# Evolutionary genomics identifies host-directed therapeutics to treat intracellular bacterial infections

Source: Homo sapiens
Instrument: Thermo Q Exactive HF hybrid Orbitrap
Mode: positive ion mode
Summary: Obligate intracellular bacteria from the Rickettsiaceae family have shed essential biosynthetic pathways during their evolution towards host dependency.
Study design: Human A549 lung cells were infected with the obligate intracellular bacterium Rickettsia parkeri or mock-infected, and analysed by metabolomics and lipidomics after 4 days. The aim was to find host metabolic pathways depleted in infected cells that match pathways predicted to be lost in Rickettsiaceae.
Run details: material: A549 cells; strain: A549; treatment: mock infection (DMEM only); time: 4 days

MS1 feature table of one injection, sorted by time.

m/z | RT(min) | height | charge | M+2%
920.9017 | 11.81 | 1.4e6 | 1 | -
934.9170 | 11.83 | 9.6e6 | 1 | 24
591.5712 | 11.83 | 8.8e6 | 1 | 10
869.7936 | 11.83 | 7.6e6 | 1 | 19
918.8776 | 11.83 | 5.6e6 | 1 | -
895.8090 | 11.83 | 4.7e6 | 1 | 23
847.8114 | 11.83 | 2.9e6 | 1 | 20
843.7775 | 11.83 | 2.5e6 | 1 | 20
873.8282 | 11.83 | 1.5e6 | 1 | 22
977.8513 | 11.83 | 1.5e6 | - | -
617.5871 | 11.83 | 1.3e6 | 1 | -
577.5196 | 11.83 | 1.2e6 | - | -
1107.0046 | 11.83 | 1.1e6 | 1 | -
951.8359 | 11.83 | 1.1e6 | 1 | -
894.8828 | 11.83 | 8.8e5 | 1 | -
998.9101 | 11.83 | 9.0e6 | 1 | -
565.5545 | 11.83 | 7.1e6 | 1 | 9
974.9486 | 11.83 | 5.7e6 | 1 | 28
960.9327 | 11.83 | 5.6e6 | 1 | 24
920.8594 | 11.83 | 4.2e6 | 1 | 19
922.9158 | 11.83 | 3.7e6 | 1 | -
908.9011 | 11.83 | 3.6e6 | 1 | 23
563.5399 | 11.83 | 2.5e6 | 1 | -
537.5249 | 11.83 | 1.3e6 | 1 | -
821.7950 | 11.83 | 1.2e6 | 1 | 29
906.8848 | 11.83 | 9.4e5 | 1 | -
991.8881 | 11.83 | 9.4e5 | - | -
990.8869 | 11.83 | 8.8e5 | - | -
1121.0189 | 11.84 | 1.3e6 | 1 | -
1000.9644 | 11.85 | 2.1e6 | 1 | 24
986.9491 | 11.85 | 2.1e6 | 1 | 22
921.8235 | 11.85 | 1.9e6 | 1 | 26
978.8504 | 11.85 | 9.2e5 | 1 | -
619.6025 | 11.85 | 7.7e5 | 1 | -
369.3516 | 11.86 | 1.8e6 | 1 | -
776.7276 | 11.87 | 1.1e6 | 1 | 16
1026.9845 | 11.88 | 1.0e6 | 1 | -
997.8551 | 11.89 | 8.4e5 | 1 | -
1076.9990 | 11.89 | 8.3e5 | 1 | -
1018.9165 | 11.89 | 4.1e6 | 1 | -
992.9035 | 11.90 | 8.5e6 | 1 | -
852.8380 | 11.90 | 1.0e6 | - | -
1088.9570 | 11.91 | 4.8e6 | 1 | -
1024.9253 | 11.91 | 4.0e6 | 1 | -
1050.9385 | 11.92 | 2.1e6 | 1 | -
1114.9724 | 11.92 | 1.1e6 | 1 | -
991.8666 | 11.92 | 9.5e6 | 1 | -
750.5590 | 11.92 | 8.3e6 | - | -
965.8515 | 11.92 | 7.4e6 | - | -
1062.9406 | 11.92 | 7.1e6 | - | -
968.9006 | 11.92 | 5.2e6 | 1 | -
1029.9580 | 11.92 | 2.0e6 | - | -
624.6408 | 11.92 | 1.7e6 | - | -
687.6286 | 11.92 | 1.1e6 | 1 | -
1007.8403 | 11.92 | 9.7e5 | 1 | -
1048.9262 | 11.92 | 9.2e5 | 1 | -
667.6910 | 11.92 | 8.2e5 | - | -
1083.0050 | 11.93 | 7.1e6 | - | -
1016.9552 | 11.93 | 5.7e6 | 1 | -
1098.0242 | 11.93 | 5.7e6 | - | -
904.8725 | 11.93 | 3.0e6 | 1 | -
246.7228 | 11.93 | 2.9e6 | 2 | -
878.8543 | 11.93 | 2.8e6 | 1 | -
246.7310 | 11.93 | 2.8e6 | 2 | -
246.9736 | 11.93 | 2.3e6 | - | -
240.2270 | 11.93 | 2.2e6 | 2 | -
246.9817 | 11.93 | 2.1e6 | - | -
240.4777 | 11.93 | 1.6e6 | - | -
931.8900 | 11.93 | 1.6e6 | - | -
987.4777 | 11.93 | 9.2e5 | 1 | -
253.2350 | 11.93 | 8.6e5 | 2 | -
661.6128 | 11.93 | 8.5e5 | 1 | -
982.8301 | 11.93 | 7.6e5 | - | -
981.8241 | 11.93 | 7.6e5 | - | -
301.7927 | 11.94 | 3.0e6 | - | -
240.2190 | 11.94 | 2.2e6 | 2 | -
436.2543 | 11.94 | 2.1e6 | - | -
240.4698 | 11.94 | 1.6e6 | - | -
1020.9824 | 11.94 | 1.5e6 | - | -
253.2265 | 11.94 | 8.9e5 | - | -
253.4775 | 11.94 | 7.8e5 | - | -
1076.8441 | 11.94 | 7.6e5 | - | -
1077.9606 | 11.94 | 7.5e5 | - | -
1004.9576 | 11.95 | 5.4e6 | 1 | 29
612.5566 | 11.95 | 8.5e5 | - | -
575.5037 | 11.95 | 7.6e5 | 1 | -
1084.0083 | 11.95 | 5.3e6 | - | -
966.8506 | 11.95 | 4.0e6 | - | -
908.8642 | 11.95 | 2.4e6 | 1 | 21
930.8869 | 11.95 | 2.1e6 | - | -
1097.0204 | 11.96 | 7.2e6 | - | -
1018.9715 | 11.96 | 6.7e6 | 1 | -
752.5654 | 11.96 | 1.4e6 | - | -
1076.9556 | 11.96 | 7.9e5 | - | -
341.2435 | 11.96 | 7.8e5 | - | -
939.8364 | 11.97 | 2.0e6 | 1 | -
764.5746 | 11.98 | 9.8e6 | - | -
1017.8824 | 11.98 | 2.8e6 | 1 | -
537.5366 | 11.98 | 1.9e6 | - | -
967.8522 | 11.98 | 1.1e6 | - | -
639.6597 | 11.98 | 8.9e5 | - | -
1006.9159 | 11.98 | 1.4e6 | 1 | -
301.7872 | 11.99 | 8.7e5 | - | -
1109.0205 | 12.00 | 2.4e6 | 1 | -
666.6875 | 12.00 | 1.4e6 | - | -
1063.9444 | 12.01 | 5.2e6 | - | -
765.5779 | 12.01 | 4.9e6 | - | -
1123.0358 | 12.01 | 2.5e6 | 1 | -
638.6562 | 12.01 | 1.8e6 | - | -
1044.9295 | 12.01 | 1.6e6 | 1 | -
956.9018 | 12.01 | 9.7e5 | - | -
1135.0347 | 12.01 | 9.6e5 | 1 | -
645.6181 | 12.01 | 8.2e5 | 1 | -
1018.9144 | 12.02 | 4.8e6 | 1 | -
989.9674 | 12.02 | 3.3e6 | 1 | -
979.8665 | 12.02 | 1.6e6 | 1 | -
1005.8822 | 12.02 | 1.3e6 | 1 | -
1149.0507 | 12.02 | 1.2e6 | 1 | -
1043.8995 | 12.02 | 1.2e6 | - | -
949.8547 | 12.02 | 8.8e5 | 1 | 37
1026.9415 | 12.02 | 9.3e6 | 1 | -
866.8537 | 12.02 | 6.2e6 | 1 | 18
1090.9682 | 12.02 | 6.0e6 | 1 | -
1002.9801 | 12.02 | 4.4e6 | 1 | 35
962.9481 | 12.02 | 3.9e6 | 1 | 31
976.9643 | 12.02 | 3.8e6 | 1 | 36
619.6025 | 12.02 | 2.6e6 | 1 | 17
923.8393 | 12.02 | 2.4e6 | 1 | 25
897.8245 | 12.02 | 2.0e6 | 1 | 21
1028.9953 | 12.02 | 2.0e6 | 1 | -
563.5398 | 12.02 | 1.9e6 | 1 | -
652.6720 | 12.02 | 1.4e6 | - | -
593.5859 | 12.02 | 1.4e6 | 1 | -
875.8426 | 12.02 | 1.3e6 | 1 | 24
950.9474 | 12.02 | 9.7e5 | 1 | -
936.9332 | 12.02 | 8.8e5 | 1 | -
647.6336 | 12.02 | 8.2e5 | - | -
751.5622 | 12.03 | 4.4e6 | - | -
992.9006 | 12.03 | 1.6e6 | - | -
591.5713 | 12.03 | 1.1e6 | 1 | -
901.8576 | 12.03 | 9.8e5 | 1 | -
778.5901 | 12.03 | 9.3e5 | - | -
970.9161 | 12.04 | 7.0e6 | 1 | -
1175.0666 | 12.04 | 7.6e5 | - | -
369.3514 | 12.04 | 9.7e6 | 1 | -
1046.9454 | 12.04 | 6.2e6 | 1 | -
778.7434 | 12.04 | 4.2e6 | 1 | 19
1116.9851 | 12.04 | 2.8e6 | 1 | -
1105.0287 | 12.04 | 2.5e6 | 1 | -
1539.4532 | 12.04 | 2.1e6 | 1 | 64
1025.8844 | 12.04 | 1.4e6 | 1 | 30
1079.9709 | 12.04 | 9.3e5 | - | -
982.9162 | 12.04 | 7.6e5 | - | -
1513.4380 | 12.05 | 3.2e6 | 1 | 71
1487.4225 | 12.05 | 1.9e6 | 1 | 72
565.5677 | 12.05 | 1.7e6 | - | -
752.7275 | 12.05 | 1.1e6 | 1 | -
1052.9564 | 12.06 | 3.9e6 | 1 | -
1111.0348 | 12.06 | 3.7e6 | 1 | -
253.7392 | 12.06 | 2.0e6 | 2 | -
253.9899 | 12.06 | 1.4e6 | - | -
577.5193 | 12.06 | 1.1e6 | 1 | -
1143.0024 | 12.06 | 9.0e5 | - | -
1019.8972 | 12.07 | 6.5e6 | - | -
301.7922 | 12.07 | 3.1e6 | - | -
932.9032 | 12.07 | 3.0e6 | 1 | 24
253.7306 | 12.07 | 2.9e6 | 2 | -
253.9813 | 12.07 | 2.1e6 | - | -
958.9184 | 12.07 | 2.0e6 | 1 | -
906.8860 | 12.07 | 1.9e6 | 1 | -
1015.8201 | 12.07 | 1.1e6 | - | -
1045.9141 | 12.07 | 1.0e6 | - | -
1078.9669 | 12.07 | 1.0e6 | - | -
603.5349 | 12.07 | 9.9e5 | 1 | -
699.5956 | 12.07 | 7.5e5 | - | -
1035.8711 | 12.07 | 7.4e5 | 1 | -
993.8826 | 12.07 | 6.3e6 | - | -
1125.0523 | 12.07 | 3.8e6 | 1 | -
247.2269 | 12.07 | 3.4e6 | 2 | -
247.4777 | 12.07 | 2.3e6 | - | -
715.6593 | 12.07 | 1.0e6 | 1 | -
936.8950 | 12.08 | 2.5e6 | 1 | 30
247.2351 | 12.08 | 2.2e6 | 2 | -
247.4859 | 12.08 | 1.5e6 | - | -
1241.0219 | 12.08 | 1.1e6 | 1 | -
240.7232 | 12.08 | 9.5e5 | - | -
638.5724 | 12.08 | 7.9e5 | - | -
967.8684 | 12.09 | 2.1e6 | 1 | -
689.6441 | 12.09 | 9.5e5 | 1 | -
610.5411 | 12.09 | 9.3e5 | 1 | -
566.5703 | 12.09 | 8.2e5 | - | -
240.7308 | 12.09 | 8.0e5 | - | -
488.4069 | 12.09 | 7.8e5 | - | -
996.9312 | 12.10 | 7.5e6 | 1 | -
1137.0524 | 12.10 | 1.6e6 | 1 | -
766.5814 | 12.10 | 1.4e6 | 1 | -
1034.9453 | 12.10 | 2.0e6 | 1 | -
1151.0663 | 12.10 | 1.5e6 | 1 | -
1177.0805 | 12.10 | 8.5e5 | 1 | -
1092.9846 | 12.11 | 8.3e6 | 1 | -
